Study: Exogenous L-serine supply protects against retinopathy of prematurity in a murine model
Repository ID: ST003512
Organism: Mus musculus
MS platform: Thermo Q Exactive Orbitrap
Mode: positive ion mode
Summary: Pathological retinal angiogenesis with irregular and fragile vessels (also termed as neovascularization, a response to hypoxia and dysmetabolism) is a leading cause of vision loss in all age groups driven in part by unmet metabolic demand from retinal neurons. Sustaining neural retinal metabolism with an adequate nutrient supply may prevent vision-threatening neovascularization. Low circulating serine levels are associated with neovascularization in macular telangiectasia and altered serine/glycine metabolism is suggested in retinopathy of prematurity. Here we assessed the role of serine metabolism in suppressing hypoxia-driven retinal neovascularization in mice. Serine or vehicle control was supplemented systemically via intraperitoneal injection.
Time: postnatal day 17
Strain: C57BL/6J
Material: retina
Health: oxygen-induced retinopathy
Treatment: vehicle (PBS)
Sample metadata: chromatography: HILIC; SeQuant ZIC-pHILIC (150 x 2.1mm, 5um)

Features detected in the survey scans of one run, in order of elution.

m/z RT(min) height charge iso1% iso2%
80.9642 11.32 8.0e4 - - -
768.1193 11.32 5.6e4 - - -
88.4655 11.32 4.5e4 - - -
125.6335 11.32 4.4e4 - - -
125.9193 11.32 3.5e4 - - -
87.2679 11.32 3.5e4 - - -
372.3172 11.32 2.8e4 - - -
626.5792 11.32 2.8e4 - - -
84.0311 11.34 2.4e5 - - -
190.1065 11.34 2.1e5 - - -
131.0465 11.34 9.7e4 - - -
250.9638 11.34 9.0e4 - - -
292.1014 11.34 6.7e4 - - -
78.3649 11.34 6.4e4 - - -
575.0907 11.34 5.7e4 - - -
836.6371 11.34 5.6e4 - - -
88.4665 11.34 5.6e4 - - -
773.6319 11.34 4.6e4 - - -
78.3340 11.34 3.9e4 - - -
91.6861 11.34 3.5e4 - - -
184.0726 11.34 3.4e4 - - -
162.0866 11.34 3.0e4 - - -
85.0288 11.37 2.6e5 - - -
89.0552 11.37 2.6e5 - - -
898.1469 11.37 2.5e5 1 33 30
398.0886 11.37 2.0e5 - - -
518.0907 11.37 1.8e5 - - -
167.0479 11.37 1.4e5 - - -
615.1521 11.37 8.8e4 - - -
310.1121 11.37 7.1e4 - - -
84.7420 11.37 6.8e4 - - -
252.1431 11.37 6.8e4 - - -
274.0911 11.37 6.4e4 - - -
100.6555 11.37 5.9e4 - - -
710.6254 11.37 5.4e4 1 69 -
153.0704 11.37 5.2e4 - - -
828.1471 11.37 5.0e4 - - -
225.1258 11.37 4.2e4 - - -
105.9539 11.37 4.2e4 - - -
413.9970 11.37 4.2e4 - - -
